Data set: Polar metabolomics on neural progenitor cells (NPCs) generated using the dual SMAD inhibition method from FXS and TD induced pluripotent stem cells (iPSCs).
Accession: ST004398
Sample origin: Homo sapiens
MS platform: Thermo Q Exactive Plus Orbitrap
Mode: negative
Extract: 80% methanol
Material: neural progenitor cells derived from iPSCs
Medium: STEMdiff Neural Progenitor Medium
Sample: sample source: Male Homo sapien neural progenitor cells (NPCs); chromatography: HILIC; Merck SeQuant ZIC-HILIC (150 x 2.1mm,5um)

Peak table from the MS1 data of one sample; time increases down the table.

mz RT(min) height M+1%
405.769 1.86 1.6e5 56
485.283 1.88 2.1e5 29
814.560 1.88 1.9e5 -
404.761 1.88 1.5e5 54
418.777 1.88 1.4e5 57
266.151 1.88 1.3e5 -
393.769 1.88 3.8e5 41
764.525 1.90 8.4e5 46
748.528 1.90 6.9e5 42
429.374 1.90 4.3e5 30
379.753 1.90 2.1e5 45
738.509 1.90 1.6e5 -
82.048 1.90 1.3e5 -
766.541 1.93 7.0e5 43
750.545 1.93 5.3e5 40
722.514 1.93 4.7e5 44
281.249 1.93 4.6e5 20
740.525 1.93 3.7e5 63
388.156 1.93 2.2e5 32
536.505 1.93 2.2e5 40
776.561 1.93 1.6e5 -
215.068 1.93 1.6e5 -
447.135 1.93 2.6e5 24
596.335 1.93 1.7e5 41
297.244 1.93 1.4e5 -
714.509 1.95 6.5e5 38
106.036 1.95 3.4e5 -
223.073 1.95 3.4e5 -
724.530 1.95 2.5e5 -
768.556 1.95 2.2e5 -
199.081 1.95 2.1e5 -
253.217 1.95 2.1e5 -
842.556 1.95 1.6e5 -
129.029 1.95 1.5e5 -
753.564 1.95 1.4e5 -
816.540 1.97 2.1e5 -
269.131 1.97 1.9e5 26
267.197 1.97 1.8e5 -
698.513 1.97 1.5e5 -
271.155 1.98 2.6e5 17
269.212 1.98 1.6e5 19
846.588 2.00 1.2e6 51
221.154 2.00 9.3e5 15
844.572 2.00 4.8e5 46
671.467 2.00 3.2e5 47
255.160 2.00 2.1e5 -
279.124 2.00 2.0e5 -
870.587 2.00 1.6e5 -
213.185 2.00 1.4e5 -
236.096 2.00 3.5e5 14
236.105 2.00 1.4e5 -
205.159 2.02 1.0e6 16
199.170 2.02 5.8e5 -
743.544 2.02 5.7e5 42
244.137 2.02 5.6e5 16
325.166 2.02 3.9e5 -
716.525 2.02 3.8e5 49
790.524 2.02 3.6e5 44
274.048 2.02 3.4e5 38
645.451 2.02 3.0e5 -
307.155 2.02 2.6e5 14
297.171 2.02 2.5e5 15
872.602 2.02 1.4e5 -
401.088 2.02 4.4e5 21
263.165 2.02 3.9e5 14
549.104 2.02 2.1e5 -
411.239 2.04 9.1e5 23
269.140 2.04 5.4e5 12
185.154 2.04 2.4e5 -
239.059 2.04 2.3e5 -
726.545 2.04 2.2e5 -
249.149 2.04 2.0e5 -
778.578 2.04 1.9e5 -
220.084 2.04 1.7e5 -
295.155 2.04 1.6e5 -
139.061 2.04 1.5e5 -
291.160 2.04 1.5e5 19
323.150 2.04 1.4e5 -
91.176 2.04 1.3e5 -
207.138 2.04 1.3e5 -
281.176 2.04 1.3e5 -
427.234 2.05 7.0e5 24
362.172 2.05 4.3e5 17
327.181 2.07 5.6e5 20
752.561 2.07 3.4e5 -
265.181 2.07 3.2e5 21
211.133 2.07 2.0e5 -
119.048 2.07 1.3e5 -
673.482 2.07 4.0e5 43
171.138 2.09 6.6e5 -
117.019 2.09 6.2e5 -
253.144 2.09 4.1e5 -
700.530 2.09 3.3e5 -
848.600 2.09 2.9e5 -
283.155 2.09 1.8e5 -
123.038 2.09 1.4e5 -
197.057 2.09 1.4e5 -
217.084 2.09 1.3e5 -
200.129 2.09 1.3e5 -
794.555 2.11 6.6e5 -
763.562 2.11 5.9e5 40
699.497 2.11 3.0e5 -
85.003 2.11 2.8e5 -
209.154 2.11 2.1e5 -
164.057 2.11 1.8e5 -
254.031 2.11 1.7e5 -
134.054 2.11 1.7e5 -
206.068 2.11 1.5e5 -
122.024 2.11 1.4e5 -
108.027 2.11 1.3e5 -
365.139 2.12 2.8e5 27
329.191 2.14 4.3e5 17
616.472 2.14 3.1e5 -
429.250 2.14 2.2e5 25
806.592 2.14 1.4e5 -
478.294 2.14 3.1e5 24
165.040 2.16 6.9e5 -
94.037 2.16 1.9e5 -
795.558 2.19 2.4e5 -
182.963 2.19 1.4e5 -
177.091 2.21 8.0e5 -
556.326 2.21 1.5e5 22
211.097 2.23 6.9e5 -
117.020 2.23 4.1e5 -
115.002 2.23 1.3e5 -
213.113 2.26 6.7e5 -
163.075 2.26 1.6e5 -
167.107 2.28 4.9e5 -
199.115 2.28 3.5e5 -
242.176 2.28 3.9e5 21
221.068 2.30 1.7e5 -
720.898 2.33 2.0e5 73
83.032 2.33 1.9e5 -
101.982 2.33 1.7e5 -
123.038 2.33 1.5e5 -
129.091 2.35 6.7e5 -
171.102 2.35 3.7e5 -
124.014 2.35 1.9e5 -
122.054 2.35 1.8e5 -
215.057 2.35 1.6e5 -
102.055 2.35 1.3e5 -
117.019 2.37 6.6e5 -
106.043 2.37 2.6e5 -
199.098 2.37 1.8e5 -
215.104 2.37 1.7e5 -
179.093 2.37 1.6e5 -
148.070 2.37 1.5e5 -
373.150 2.38 1.8e5 -
106.036 2.40 2.8e5 -
182.056 2.40 1.6e5 -
170.071 2.40 1.4e5 -
285.126 2.42 5.7e5 17
157.086 2.42 3.7e5 -
237.124 2.43 1.0e6 11
602.266 2.43 2.4e5 -
603.262 2.45 9.4e5 36
112.984 2.45 7.4e5 -
149.060 2.45 5.9e5 -
100.998 2.45 4.9e5 -
333.111 2.45 3.7e5 24
319.116 2.45 3.4e5 -
187.098 2.45 3.4e5 -
522.192 2.45 2.7e5 29
556.234 2.45 2.7e5 29
178.026 2.45 2.3e5 -
415.067 2.45 2.3e5 -
313.129 2.45 2.2e5 -
606.234 2.45 1.8e5 -
401.108 2.45 1.5e5 -
213.963 2.47 5.2e5 -
146.024 2.47 1.3e5 -
117.019 2.52 7.2e5 -
118.003 2.52 3.2e5 -
267.100 2.52 3.2e5 -
213.078 2.52 2.9e5 -
106.043 2.52 2.7e5 -
197.057 2.52 2.6e5 -
215.068 2.52 2.5e5 -
174.041 2.52 2.4e5 -
176.093 2.52 2.2e5 -
278.116 2.52 2.2e5 -
201.041 2.52 2.1e5 -
216.052 2.52 2.1e5 -
220.083 2.52 2.0e5 -
186.041 2.52 2.0e5 -
189.089 2.52 1.9e5 -
204.052 2.52 1.8e5 -
214.109 2.52 1.7e5 -
176.065 2.52 1.7e5 -
181.051 2.52 1.7e5 -
174.030 2.52 1.7e5 -
192.088 2.52 1.6e5 -
160.087 2.52 1.6e5 -
175.098 2.52 1.6e5 -
186.066 2.52 1.5e5 -
185.111 2.52 1.4e5 -
170.071 2.52 1.4e5 -
209.067 2.52 1.3e5 -
195.067 2.52 1.3e5 -
96.968 2.56 1.8e5 -
